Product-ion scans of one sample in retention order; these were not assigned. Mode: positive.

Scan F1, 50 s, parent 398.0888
strong (>30%): 398.088
medium (5-30%): 199.016 301.036 311.094 311.134 313.035
weak (<5%): 112.076 157.990 166.990 182.014 185.001 185.015 210.010 216.020 241.015 278.023 283.024 291.028 309.037 315.015 333.026 337.063

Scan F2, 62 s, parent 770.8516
strong (>30%): 90.977 158.964 226.951
medium (5-30%): 362.926 430.914
weak (<5%): 294.941 311.108 311.142 738.703

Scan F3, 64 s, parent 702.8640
strong (>30%): 90.977 158.964 226.951
medium (5-30%): 362.926 430.914
weak (<5%): 294.938

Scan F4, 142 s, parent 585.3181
strong (>30%): 585.319
medium (5-30%): 368.177 385.202 439.214 467.211
weak (<5%): 193.859 195.014 241.113 303.113 327.692 425.198 468.279 567.313 568.293

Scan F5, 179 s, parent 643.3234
strong (>30%): 543.308 643.324
medium (5-30%): 425.197 443.208 508.270 525.299
weak (<5%): 79.920 84.082 98.097 244.128 311.246 311.275 340.283 344.173 426.182 444.191 455.870 490.262 497.222 525.215 625.315 626.294

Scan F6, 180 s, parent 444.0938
strong (>30%): 398.088
medium (5-30%): 199.017 301.035
weak (<5%): 112.077 157.990 182.014 184.006 185.001 201.033 210.010 214.005 216.020 224.996 283.027 309.041 311.232 311.261 311.290 333.026 338.067 343.027 403.095

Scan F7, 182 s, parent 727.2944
strong (>30%): 383.124
medium (5-30%): 98.976 226.049 281.092 299.103 311.224 311.253 323.103 341.113 401.134 727.284
weak (<5%): 116.986 168.014 278.084 282.078 311.283 445.413 457.398 622.671

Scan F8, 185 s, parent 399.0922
strong (>30%): 399.091
medium (5-30%): 112.076 131.974 157.990 183.022 199.017 200.019 201.032 262.027 266.020 272.033 280.037 284.031 302.039 303.055 321.064
weak (<5%): 226.028 294.051 301.036 310.045 312.062 314.039

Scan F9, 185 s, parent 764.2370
strong (>30%): 764.239
medium (5-30%): 149.069 150.053 264.096 306.017 329.069 332.031 349.150 366.150 367.160 421.078 738.574

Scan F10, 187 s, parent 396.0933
strong (>30%): 396.093
medium (5-30%): 155.995 183.006 197.021 239.020 263.019 281.029 299.041 311.149 311.178 331.030 354.081
weak (<5%): 86.994 96.984 180.019 264.029 264.065 276.208 307.046 311.210

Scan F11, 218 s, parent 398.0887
strong (>30%): 398.088
medium (5-30%): 199.017 210.009 265.080 266.083 301.035 311.334
weak (<5%): 157.990 166.990 182.014 185.000 201.033 214.003 221.166 224.996 227.048 241.015 265.016 283.027 311.294 333.026 337.062

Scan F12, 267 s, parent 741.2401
strong (>30%): 741.239
medium (5-30%): 112.076 168.103 184.005 201.032 213.033 256.038 268.040 281.033 323.044 370.094 397.068 398.086 427.114 455.109 512.129 541.155 558.184 569.152 693.092 713.242
weak (<5%): 199.016

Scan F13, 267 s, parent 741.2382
strong (>30%): 741.239
medium (5-30%): 84.081 112.076 168.102 199.017 201.033 370.093 398.088 455.108 541.158 569.154 665.930

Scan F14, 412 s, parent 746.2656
strong (>30%): 430.206 474.233 610.249 746.265
medium (5-30%): 373.185 566.221
weak (<5%): 77.873 77.877 136.073 237.168 240.910 271.159 294.191 314.245 320.946 386.180 590.085

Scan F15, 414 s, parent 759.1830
strong (>30%): 405.123 623.168 759.183
medium (5-30%): 194.081 347.056 348.064 361.098 365.067 404.115 540.130
weak (<5%): 137.023 141.102 291.007 308.009 320.069 321.076 322.086 431.097 470.126 471.132 488.158 522.120

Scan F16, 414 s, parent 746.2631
strong (>30%): 373.184 430.207 474.232 610.248 746.265
medium (5-30%): 237.169 338.217 386.180 566.221
weak (<5%): 174.887 232.778 294.190 329.155 592.231

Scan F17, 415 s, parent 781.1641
strong (>30%): 562.113 645.150 781.162
medium (5-30%): 111.939 152.985 161.107 404.990 465.325 544.102 562.035 563.122 590.106 622.922 646.160 688.647

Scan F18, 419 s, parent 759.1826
strong (>30%): 405.122 623.168 759.183
medium (5-30%): 137.024 347.057 348.064 361.097 365.069 404.114 540.131
weak (<5%): 77.871 141.103 194.081 291.007 308.010 321.077 330.055 387.075 443.099 471.131 522.126 568.125

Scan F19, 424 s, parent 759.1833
strong (>30%): 405.123 623.169 759.183
medium (5-30%): 194.081 347.056 348.064 361.097 389.089 403.107 404.115 540.131 623.074
weak (<5%): 80.010 137.023 141.102 201.002 346.048 388.096 491.341 606.142

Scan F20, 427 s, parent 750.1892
strong (>30%): 513.125 750.189
medium (5-30%): 531.136
weak (<5%): 77.872 96.081 141.102 446.084 447.315 448.093 455.081 456.070 458.086 476.095 495.116 496.100 514.107 541.125 549.146 557.119 596.167 597.145 614.177

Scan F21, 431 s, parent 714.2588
strong (>30%): 578.243 714.259
medium (5-30%): 137.024 141.102 192.066 194.083 285.105 477.197 478.179 495.209
weak (<5%): 302.133 342.161 421.124 457.698 514.185 521.183 534.220 560.237 567.227

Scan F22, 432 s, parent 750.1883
strong (>30%): 513.126 750.189
medium (5-30%): 455.083 495.115 531.134
weak (<5%): 110.977 660.217

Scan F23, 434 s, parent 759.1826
strong (>30%): 405.123 623.168 759.183
medium (5-30%): 105.895 111.992 137.024 240.000 308.006 348.064 353.006 361.098 404.114 462.209 513.874 540.127

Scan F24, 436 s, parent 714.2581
strong (>30%): 578.242 714.258
medium (5-30%): 137.024 141.102 192.066 285.105 477.195 478.177 495.207 521.184 670.231
weak (<5%): 86.917 121.061 199.174 233.092 265.114 277.121 342.164 362.092 561.221 603.217 625.972

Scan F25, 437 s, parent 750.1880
strong (>30%): 513.124 750.188
medium (5-30%): 121.154 311.385 446.085 490.314 531.134 717.777
weak (<5%): 330.922

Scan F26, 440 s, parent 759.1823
strong (>30%): 405.122 623.168 759.184
medium (5-30%): 137.024 194.081 347.055 348.065 361.096 365.069 404.115 540.127
weak (<5%): 75.873 150.937 291.008 426.386 471.132 522.387

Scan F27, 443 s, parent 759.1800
strong (>30%): 405.122 623.167 759.183
medium (5-30%): 137.023 194.081 347.056 348.064 361.098 365.067 404.114 540.132
weak (<5%): 141.103 291.007 308.010 320.070 374.081 431.104 470.127 471.134 488.157 522.119 568.118

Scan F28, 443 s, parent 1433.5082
strong (>30%): 592.239 728.254
medium (5-30%): 399.201 456.220 548.213
weak (<5%): 373.185 412.196 684.222 727.236 1040.261 1308.149 1368.880

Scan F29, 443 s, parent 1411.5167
strong (>30%): 194.081 706.270
medium (5-30%): 100.857 137.023 141.103 192.067 233.094 277.120 351.203 487.222 526.232 570.258 938.944 1222.203
weak (<5%): 100.850

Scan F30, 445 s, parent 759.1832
strong (>30%): 405.122 623.167 759.183
medium (5-30%): 137.023 194.081 347.056 348.064 361.098 365.067 404.114 540.130
weak (<5%): 141.102 308.010 321.078 374.081 403.111 431.099 432.106 443.105 488.151 522.122 605.155

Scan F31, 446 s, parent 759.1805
strong (>30%): 405.123 623.167 759.183
medium (5-30%): 137.023 347.057 348.064 361.099 365.066 404.114 540.132
weak (<5%): 141.102 194.082 308.009 321.079 322.086 330.053 431.102 432.104 470.125 488.151 522.120 568.124

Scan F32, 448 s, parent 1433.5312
strong (>30%): 592.237 728.254
medium (5-30%): 82.019 399.204 548.225 1398.708 1404.840

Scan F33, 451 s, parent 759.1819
strong (>30%): 405.123 623.167 759.184
medium (5-30%): 137.023 194.081 347.056 348.064 361.096 365.069 404.115 431.100 540.129 606.143
weak (<5%): 322.081 377.675 378.947 403.105 420.919 427.107 432.107 568.121 754.352

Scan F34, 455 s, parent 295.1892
strong (>30%): 85.029 221.117 295.189
medium (5-30%): 83.086 101.024 130.032 133.101 137.060 139.112 149.023 161.096 165.055 175.112 193.122 203.107 239.127
weak (<5%): 121.102 137.096 179.107 249.185 277.181 277.217

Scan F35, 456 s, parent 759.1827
strong (>30%): 405.123 623.169 759.183
medium (5-30%): 79.901 135.840 137.024 143.159 193.889 251.074 348.065 361.095 404.114 534.652

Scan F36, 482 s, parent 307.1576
strong (>30%): 214.986 229.001 257.032 307.158
medium (5-30%): 77.871 77.875 197.012 198.992 203.028 213.006 219.988 225.043 230.980 232.997 239.059 241.038 247.012 255.054 261.015 267.091 275.044 283.085

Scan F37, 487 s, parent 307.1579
strong (>30%): 214.986 229.002 257.033 307.158
medium (5-30%): 197.012 198.990 203.028 213.007 219.988 225.043 230.981 232.997 239.059 241.038 247.012 248.991 255.054 261.015 267.090 275.043 283.085
weak (<5%): 149.024

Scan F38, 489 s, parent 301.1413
strong (>30%): 301.141
medium (5-30%): 84.081 125.096 171.102 189.112 245.783
weak (<5%): 97.102 273.722

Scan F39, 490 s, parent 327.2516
strong (>30%): 95.016 327.249
medium (5-30%): 77.006
weak (<5%): 75.998 77.871 77.878 77.883 81.071 83.086 95.086 97.101 109.032 109.101 111.117 117.037 118.032 123.117 198.168 231.750

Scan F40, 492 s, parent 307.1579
strong (>30%): 214.986 229.002 307.157
medium (5-30%): 197.012 198.992 213.007 219.989 225.043 229.024 230.981 232.996 239.059 241.038 247.012 248.990 255.053 257.033 261.015 267.090 283.084
weak (<5%): 77.873 77.877

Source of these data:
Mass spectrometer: Q Exactive
Material: siderophore standard mixture
Run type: standard
Dose: 1 uM iron
Title: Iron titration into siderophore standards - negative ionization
